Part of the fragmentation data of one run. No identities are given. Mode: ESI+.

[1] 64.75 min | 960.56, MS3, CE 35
899.8870 [100]; 949.2315 [96]; 932.7440 [65]; 701.5740 [49]; 917.5157 [49]; 948.4605 [41]; 627.9500 [35]; 730.3271 [20]

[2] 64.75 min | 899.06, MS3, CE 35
718.3521 [100]; 759.2408 [56]

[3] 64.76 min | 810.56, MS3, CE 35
651.6220 [100]; 516.4667 [74]; 751.3476 [68]; 793.4023 [61]; 792.7363 [46]; 679.4544 [42]; 331.0563 [41]; 434.4295 [34]; 400.5217 [31]; 378.4707 [27]; 563.3351 [27]; 680.3428 [26]; 547.4741 [25]; 512.8793 [24]; 749.6498 [23]; 696.4278 [22]; 794.0404 [22]; 698.6407 [21]; 777.3995 [20]; 789.9434 [20]; 652.2668 [19]; 261.0341 [19]; 663.4094 [17]; 712.6602 [16]; 471.6443 [15]; 364.3667 [15]; 776.7445 [14]; 697.3893 [13]; 360.1993 [13]; 533.3439 [10]; 254.2462 [10]; 473.3567 [9]; 361.4989 [9]; 794.8185 [7]; 474.1495 [7]

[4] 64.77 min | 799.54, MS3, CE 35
781.8141 [100]; 401.3787 [19]; 403.2220 [14]

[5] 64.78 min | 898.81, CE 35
810.5992 [100]; 864.8450 [73]; 881.3755 [60]; 869.1670 [40]; 834.6745 [23]; 874.4444 [23]; 811.5439 [22]; 883.0569 [22]; 830.7702 [22]; 858.9020 [21]; 861.4295 [20]; 866.3885 [20]; 862.3201 [20]; 843.1953 [19]; 835.3460 [18]; 870.4119 [17]; 701.6193 [17]; 851.9274 [16]; 746.0544 [15]; 837.5573 [15]; 706.8104 [15]; 667.8691 [15]; 827.3525 [14]; 884.4766 [14]; 720.2888 [14]; 731.5440 [13]; 713.6688 [12]; 875.8256 [12]; 406.1235 [12]; 850.7958 [12]; 848.3790 [11]; 812.5557 [11]; 803.1142 [10]; 831.6943 [10]; 695.8770 [10]; 752.7329 [10]

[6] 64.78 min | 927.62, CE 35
810.6827 [100]; 902.8262 [79]; 913.9139 [53]; 880.6485 [48]; 914.9492 [44]; 890.4008 [44]; 811.6376 [43]; 908.5302 [41]; 900.2193 [33]; 895.2817 [30]; 807.7274 [30]; 909.1985 [30]; 910.1348 [28]; 891.0624 [28]; 882.8910 [26]; 874.2807 [25]; 818.7762 [25]; 891.8754 [25]; 788.6572 [25]; 805.0681 [25]; 848.1029 [24]; 872.3517 [24]; 738.9179 [23]; 858.2244 [22]; 879.4841 [21]; 903.7362 [20]; 826.5577 [20]; 869.6011 [20]; 898.7151 [19]; 881.5952 [19]; 886.3713 [18]; 846.4499 [17]; 818.0139 [17]; 809.7256 [15]; 893.2443 [14]; 892.5616 [14]

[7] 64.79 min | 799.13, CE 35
405.9569 [100]; 783.7839 [91]; 713.6400 [65]; 788.2546 [64]; 768.7122 [51]; 774.5706 [41]; 739.3304 [38]; 785.0508 [38]; 745.7444 [36]; 771.3100 [35]; 778.8427 [35]; 775.1785 [34]; 766.9318 [31]; 779.8651 [30]; 785.9051 [29]; 781.7642 [29]; 643.9473 [25]; 668.7086 [24]; 776.7903 [24]; 763.9262 [21]; 761.6782 [21]; 765.4142 [20]; 762.7516 [19]; 742.9140 [18]; 773.2084 [18]; 701.9879 [18]; 755.4678 [16]; 657.0193 [16]; 701.1595 [15]; 536.4687 [15]; 731.3945 [14]; 690.1655 [14]; 749.1402 [14]; 721.0139 [13]; 733.8079 [13]; 736.8544 [13]

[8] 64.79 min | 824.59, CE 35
810.4438 [100]; 811.6151 [63]; 791.9304 [36]; 812.4357 [33]; 405.9334 [32]; 813.8855 [28]; 807.9278 [23]; 800.0813 [22]; 752.7657 [22]; 793.2861 [19]; 805.8306 [19]; 736.6634 [17]; 803.0496 [16]; 797.4218 [16]; 805.0781 [16]; 809.2541 [16]; 734.9647 [16]; 779.0541 [14]; 788.1736 [13]; 667.4934 [13]; 803.9484 [13]; 783.5004 [12]; 550.3215 [12]; 771.3513 [12]; 784.8373 [11]; 764.7093 [11]; 759.3408 [10]; 802.0331 [10]; 786.9932 [10]; 786.1813 [10]; 795.9761 [10]; 713.3471 [8]; 768.6743 [8]; 674.0368 [8]; 760.4473 [8]; 807.0035 [8]

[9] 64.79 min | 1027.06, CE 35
1006.3363 [100]; 1008.5702 [94]; 1001.2097 [62]; 810.6455 [57]; 994.3777 [55]; 945.8424 [52]; 960.7239 [51]; 989.7820 [41]; 1002.3126 [40]; 992.4117 [40]; 811.5536 [35]; 924.9021 [34]; 932.0823 [34]; 923.7650 [30]; 1009.1980 [26]; 971.6465 [26]; 962.2683 [25]; 963.2194 [25]; 1002.9705 [24]; 1013.2302 [23]; 953.4180 [23]; 988.4252 [22]; 1016.5344 [21]; 990.4753 [20]; 849.9155 [20]; 912.4264 [19]; 836.8519 [18]; 793.6193 [17]; 1003.6370 [17]; 956.1207 [16]; 863.7601 [16]; 991.4967 [16]; 1017.3125 [16]; 981.9172 [15]; 933.7344 [15]; 938.6664 [15]

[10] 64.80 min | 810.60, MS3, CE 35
516.4488 [100]; 359.9752 [55]; 697.5250 [48]; 792.6860 [47]; 683.6585 [37]; 499.5600 [35]; 698.4252 [30]; 796.2136 [26]; 651.8287 [23]; 793.4022 [19]; 261.0366 [17]; 534.2805 [16]; 613.5005 [14]; 402.3311 [14]; 662.4988 [14]; 655.4910 [13]; 703.7175 [11]; 372.4541 [11]; 677.1595 [11]; 794.6856 [10]; 303.4152 [9]; 679.7781 [8]; 694.5528 [8]; 583.4929 [7]

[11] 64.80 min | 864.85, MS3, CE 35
803.4069 [100]; 588.6041 [67]; 835.1790 [44]; 831.3795 [44]; 565.0748 [40]; 443.3596 [35]; 804.2219 [33]; 773.2053 [29]

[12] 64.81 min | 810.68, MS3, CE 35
793.6255 [100]; 698.3954 [76]; 801.0335 [51]; 499.1792 [35]; 568.3687 [28]; 374.4237 [28]; 697.4439 [27]; 765.3978 [27]; 256.0440 [21]; 679.7169 [20]; 364.4320 [19]; 646.7401 [17]; 637.4728 [17]; 517.5159 [17]; 565.4880 [15]; 515.5352 [13]; 750.6190 [13]; 662.0317 [12]; 652.8386 [10]; 473.6089 [9]; 478.9306 [8]

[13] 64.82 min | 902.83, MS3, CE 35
881.7884 [100]; 469.9313 [19]; 554.5477 [18]; 268.8388 [10]; 702.5670 [8]; 875.2811 [7]; 335.3305 [5]

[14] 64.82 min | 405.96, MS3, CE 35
233.2308 [100]; 350.1858 [71]; 144.2559 [59]; 326.4041 [36]; 397.0074 [18]; 262.3321 [18]; 261.3912 [13]

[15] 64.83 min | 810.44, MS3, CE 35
697.5787 [100]; 516.2868 [84]; 797.2534 [28]; 793.2993 [28]; 489.3729 [25]; 679.6716 [19]; 634.5083 [15]; 455.3999 [14]; 259.3374 [13]; 748.0458 [12]; 256.3446 [11]; 260.7953 [9]; 636.6437 [9]; 261.4261 [9]; 680.7737 [8]; 776.3290 [8]; 537.3655 [8]; 488.5449 [8]; 420.3804 [7]; 359.9512 [7]; 750.6725 [5]; 555.5011 [5]; 784.1240 [5]

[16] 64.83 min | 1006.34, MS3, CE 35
946.9224 [100]; 923.8633 [39]; 920.8978 [22]; 501.4577 [20]; 439.8140 [15]; 976.0479 [15]; 525.4761 [10]; 925.6003 [8]; 594.6833 [8]

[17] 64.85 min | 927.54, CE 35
810.4921 [100]; 908.3080 [51]; 913.8571 [50]; 880.1464 [45]; 902.9869 [45]; 909.3644 [40]; 881.7396 [33]; 811.7634 [25]; 899.0242 [24]; 914.8807 [23]; 856.8054 [23]; 869.9431 [22]; 890.9741 [22]; 847.8925 [22]; 779.5545 [20]; 819.2626 [20]; 880.8439 [18]; 790.4285 [17]; 864.0436 [16]; 897.7697 [15]; 893.2263 [15]; 882.9096 [15]; 917.7349 [14]; 911.1978 [14]; 812.6464 [14]; 912.8652 [13]; 734.9886 [13]; 794.6877 [13]; 805.8393 [13]; 871.8672 [13]; 878.4210 [13]; 760.1242 [13]; 825.1542 [13]; 807.6976 [12]; 814.6119 [12]; 896.8522 [12]

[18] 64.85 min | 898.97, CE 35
810.4846 [100]; 864.5729 [48]; 882.5934 [46]; 811.6153 [36]; 887.5727 [33]; 884.9016 [28]; 695.7274 [25]; 796.1688 [18]; 866.6733 [16]; 794.3675 [16]; 870.8227 [16]; 765.1436 [16]; 859.5446 [15]; 877.4965 [15]; 807.2082 [15]; 876.4082 [15]; 818.5127 [15]; 746.8155 [13]; 830.6778 [13]; 658.5623 [12]; 749.2618 [12]; 868.9990 [12]; 803.6511 [11]; 755.5685 [11]; 834.9999 [11]; 848.0905 [11]; 720.4376 [11]; 760.1223 [11]; 854.6404 [10]; 883.6578 [10]; 839.9106 [9]; 860.2874 [9]; 739.2371 [8]; 724.4321 [8]; 806.5585 [8]; 626.7699 [8]

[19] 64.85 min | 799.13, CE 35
788.7151 [100]; 779.3605 [92]; 778.6013 [67]; 405.9445 [65]; 782.6130 [57]; 745.9063 [51]; 781.5211 [49]; 788.1035 [46]; 760.1955 [42]; 783.7444 [42]; 779.9804 [39]; 789.6268 [35]; 739.5738 [32]; 786.0988 [32]; 769.2735 [30]; 729.8561 [29]; 530.3076 [29]; 784.9330 [28]; 759.2686 [28]; 774.3814 [28]; 753.0994 [27]; 748.6926 [26]; 731.5995 [24]; 742.7258 [24]; 713.5029 [23]; 736.2852 [22]; 763.4061 [22]; 734.4399 [21]; 667.7296 [20]; 755.1827 [18]; 772.2576 [18]; 775.3616 [17]; 750.7914 [16]; 720.7336 [16]; 707.8329 [15]; 685.1190 [14]

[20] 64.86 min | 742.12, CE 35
729.4219 [100]; 692.6772 [93]; 732.7687 [71]; 730.1785 [57]; 406.0305 [54]; 724.9657 [53]; 731.0230 [46]; 721.5430 [40]; 711.0564 [33]; 583.6802 [30]; 713.5021 [29]; 710.3691 [28]; 731.8172 [28]; 708.4294 [26]; 550.5685 [25]; 733.5634 [22]; 513.0452 [21]; 668.1099 [21]; 686.6900 [20]; 685.5778 [19]; 701.4632 [18]; 716.6715 [16]; 654.6180 [15]; 720.0610 [15]; 734.4273 [14]; 688.7220 [14]; 727.0094 [13]; 677.0455 [12]; 722.6835 [11]; 672.7499 [10]; 714.4736 [10]; 622.0982 [9]; 572.0557 [8]; 564.3065 [8]; 630.5698 [8]; 559.0102 [8]

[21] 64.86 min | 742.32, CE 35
732.8716 [100]; 583.7271 [51]; 727.0698 [47]; 710.8706 [40]; 731.2559 [35]; 712.9632 [29]; 692.2867 [25]; 690.4301 [23]; 729.7330 [21]; 721.3375 [20]; 405.8872 [17]; 713.9243 [15]; 711.8722 [15]; 648.3621 [12]; 723.2709 [12]; 709.6140 [12]; 693.4101 [12]; 708.5978 [11]; 722.3456 [10]; 466.0805 [9]; 679.1143 [9]; 641.9991 [9]; 587.8293 [8]; 550.5685 [8]; 720.7128 [8]; 689.1223 [8]; 683.4827 [7]; 724.6016 [7]; 421.5074 [6]; 728.0338 [6]; 551.4346 [6]; 694.2495 [5]; 589.2079 [5]; 633.8171 [5]; 716.0854 [5]; 714.6875 [4]

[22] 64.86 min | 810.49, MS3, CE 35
697.7077 [100]; 698.3893 [98]; 637.6155 [64]; 751.2339 [55]; 355.1817 [35]; 360.2049 [31]; 633.4415 [29]; 679.6249 [28]; 435.2670 [23]; 399.8513 [16]; 634.6705 [16]; 793.6107 [14]

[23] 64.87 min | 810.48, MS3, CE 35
451.3116 [100]; 517.5763 [95]; 651.5694 [88]; 713.4755 [56]; 420.6572 [36]; 256.1441 [36]; 402.6288 [36]; 499.2341 [35]; 399.1458 [31]; 663.3129 [25]; 516.4336 [23]

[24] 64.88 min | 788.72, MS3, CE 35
766.7579 [100]; 776.3561 [73]; 720.2388 [46]; 260.4957 [17]; 277.6488 [16]; 562.9775 [9]

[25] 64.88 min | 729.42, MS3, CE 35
706.4463 [100]; 715.4786 [57]; 712.2276 [24]

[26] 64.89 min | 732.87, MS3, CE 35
668.1495 [100]; 226.4998 [39]; 700.7388 [30]; 667.4972 [24]; 340.0352 [20]; 655.2803 [20]

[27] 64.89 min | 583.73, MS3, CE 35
574.9627 [100]

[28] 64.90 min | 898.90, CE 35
810.3131 [100]; 883.0707 [52]; 811.5760 [51]; 863.2241 [47]; 864.6339 [39]; 835.1288 [38]; 874.8569 [29]; 881.1210 [27]; 869.3597 [27]; 769.9346 [22]; 878.5074 [20]; 888.2586 [18]; 865.8909 [17]; 871.8779 [16]; 855.6626 [16]; 843.4200 [15]; 884.6019 [14]; 867.8582 [14]; 859.3534 [13]; 701.6595 [13]; 659.3762 [12]; 406.3466 [12]; 857.3027 [12]; 879.2713 [12]; 796.4008 [11]; 835.7485 [11]; 788.1194 [11]; 851.2975 [11]; 667.7526 [11]; 749.0499 [10]; 778.4063 [10]; 860.4821 [10]; 821.6337 [10]; 734.8286 [10]; 815.3930 [10]; 765.7850 [10]

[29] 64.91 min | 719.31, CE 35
707.4350 [100]; 709.3271 [45]; 706.1413 [18]; 692.8454 [13]; 696.2236 [11]; 406.0378 [10]; 693.9861 [9]; 704.8812 [9]; 683.7415 [9]; 694.6606 [8]; 550.4004 [7]; 710.0408 [7]; 601.6752 [6]; 653.0779 [5]; 685.8903 [4]; 684.9107 [4]; 670.0627 [4]; 689.2568 [4]; 703.1523 [4]; 675.1212 [4]; 702.2722 [4]; 665.1819 [3]; 703.8925 [3]; 600.6094 [3]; 657.8912 [3]; 671.6475 [3]; 643.7906 [3]; 678.0695 [3]; 701.5422 [2]; 631.6364 [2]; 451.3853 [2]; 676.1843 [2]; 691.7451 [2]; 651.5340 [2]; 667.5679 [2]; 551.4658 [2]

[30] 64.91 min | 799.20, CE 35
768.8046 [100]; 783.5757 [73]; 786.0535 [56]; 781.5153 [49]; 785.0142 [48]; 760.4065 [42]; 779.4891 [41]; 772.9263 [40]; 405.8702 [40]; 761.9435 [37]; 588.0515 [35]; 776.8726 [34]; 782.4830 [32]; 734.9050 [29]; 700.9440 [28]; 770.6028 [25]; 713.6548 [25]; 767.7393 [22]; 618.9402 [22]; 775.2989 [21]; 787.4600 [19]; 643.8396 [19]; 790.2562 [19]; 771.6950 [19]; 667.8285 [18]; 550.6627 [18]; 780.2934 [18]; 788.5415 [18]; 610.2411 [18]; 731.7261 [17]; 714.6652 [17]; 745.8014 [17]; 756.6227 [16]; 744.2702 [16]; 778.8178 [16]; 733.8120 [15]

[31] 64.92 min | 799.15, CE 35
779.3723 [100]; 785.3594 [86]; 778.3330 [78]; 781.6570 [76]; 777.2183 [76]; 767.0902 [73]; 782.6586 [73]; 774.7912 [67]; 746.2453 [52]; 670.1899 [51]; 765.3477 [50]; 667.5987 [49]; 789.5045 [49]; 713.8280 [47]; 769.9833 [46]; 550.4053 [45]; 761.1848 [44]; 405.9690 [44]; 763.3651 [44]; 739.0358 [37]; 770.9387 [33]; 668.4252 [33]; 741.3734 [31]; 769.3258 [29]; 740.1791 [29]; 462.5179 [28]; 709.6502 [28]; 754.2180 [26]; 701.6402 [25]; 594.1705 [25]; 748.5239 [25]; 643.2562 [23]; 638.8539 [23]; 747.1849 [22]; 760.0519 [22]; 759.3162 [21]

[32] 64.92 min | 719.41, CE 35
709.3452 [100]; 707.4637 [90]; 710.0388 [16]; 706.5842 [14]; 705.5563 [13]; 406.0293 [13]; 691.8895 [9]; 703.5882 [7]; 696.4109 [6]; 643.6815 [6]; 704.5547 [6]; 692.8140 [6]; 550.4011 [5]; 695.1503 [5]; 671.6960 [5]; 682.8640 [5]; 522.0879 [5]; 463.3699 [5]; 694.4148 [4]; 681.9859 [4]; 658.8198 [4]; 655.1642 [4]; 672.9468 [4]; 657.7982 [4]; 686.3989 [3]; 628.6649 [3]; 690.8188 [3]; 674.1746 [3]; 551.5242 [3]; 698.3185 [3]; 684.7222 [2]; 697.1212 [2]; 607.4327 [2]; 675.8687 [2]; 639.9005 [2]; 669.8990 [2]

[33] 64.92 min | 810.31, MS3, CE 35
793.6517 [100]; 788.4741 [97]; 516.1255 [87]; 697.0227 [48]; 679.7026 [32]; 713.4991 [26]; 728.5644 [21]; 275.3450 [20]; 694.8333 [17]; 651.5406 [16]; 474.2007 [12]; 377.2119 [11]; 534.6973 [9]

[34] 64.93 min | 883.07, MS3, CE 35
803.0009 [100]; 724.3897 [60]; 388.3199 [50]; 811.5590 [43]; 778.1855 [27]; 698.2103 [26]; 857.8568 [21]; 714.6952 [21]; 673.9403 [13]

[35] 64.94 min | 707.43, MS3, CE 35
696.2672 [100]; 618.6462 [48]; 554.3742 [33]; 694.1083 [27]; 638.9268 [25]; 684.6277 [23]; 623.2269 [16]; 504.4194 [13]; 405.6124 [12]; 636.3049 [6]; 566.4460 [6]; 453.1666 [5]; 678.1029 [5]; 686.2137 [5]; 673.9270 [5]; 599.3529 [4]; 335.4697 [3]; 667.8862 [2]

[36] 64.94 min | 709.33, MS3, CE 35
678.4808 [100]; 696.7507 [92]; 423.1279 [43]; 587.9041 [42]; 433.9760 [37]; 219.0708 [36]; 571.5308 [33]; 572.8880 [25]; 297.2726 [22]; 556.4665 [9]

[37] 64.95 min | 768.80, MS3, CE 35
720.6379 [100]; 661.0467 [85]; 752.9733 [33]; 455.9122 [15]; 201.3773 [13]; 344.4007 [8]

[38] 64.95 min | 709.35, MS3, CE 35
650.6542 [100]; 695.0537 [77]; 676.0839 [71]; 619.5102 [66]; 554.3767 [66]; 598.3687 [51]; 526.2416 [44]; 627.8575 [44]; 696.6299 [38]; 667.9660 [24]; 681.8881 [19]; 292.2433 [18]; 589.4720 [14]; 241.9990 [12]; 597.4807 [12]; 587.5384 [9]; 561.5583 [6]

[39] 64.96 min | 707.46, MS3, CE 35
696.2968 [100]; 692.9304 [93]; 683.8170 [85]; 627.4116 [54]; 697.1188 [47]; 673.5480 [45]; 688.8624 [35]; 608.7988 [34]; 573.6103 [27]; 649.7134 [26]; 450.2045 [26]; 686.9065 [24]; 690.8475 [21]; 527.4595 [19]; 550.2074 [19]; 684.6505 [16]; 661.3755 [16]; 693.9193 [16]; 565.1819 [15]; 668.9125 [15]; 583.6393 [14]; 406.5807 [10]; 623.2018 [9]; 581.6757 [7]; 520.9836 [7]; 658.0254 [7]; 663.4302 [5]; 691.6548 [5]; 659.5490 [5]; 619.3068 [5]; 503.5553 [3]

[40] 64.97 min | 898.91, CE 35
810.6359 [100]; 881.2478 [46]; 811.5635 [44]; 830.8229 [44]; 865.3372 [36]; 864.6212 [32]; 809.8203 [32]; 882.5572 [30]; 863.0291 [30]; 861.8194 [27]; 869.4243 [25]; 812.7729 [24]; 883.1827 [23]; 870.5184 [22]; 880.6213 [22]; 871.5200 [22]; 837.0392 [19]; 848.2344 [18]; 739.4543 [18]; 859.3111 [18]; 879.1197 [17]; 835.0998 [17]; 713.6334 [16]; 806.7545 [16]; 859.9399 [15]; 884.9586 [15]; 760.3820 [15]; 874.4109 [15]; 857.7612 [14]; 768.7452 [14]; 794.9206 [13]; 845.8572 [13]; 764.7505 [13]; 814.1768 [13]; 785.3005 [13]; 878.4028 [12]

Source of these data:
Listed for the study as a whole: food metagenome, blank sample
Mass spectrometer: LTQ-FT (Thermo Fisher Scientific)
Run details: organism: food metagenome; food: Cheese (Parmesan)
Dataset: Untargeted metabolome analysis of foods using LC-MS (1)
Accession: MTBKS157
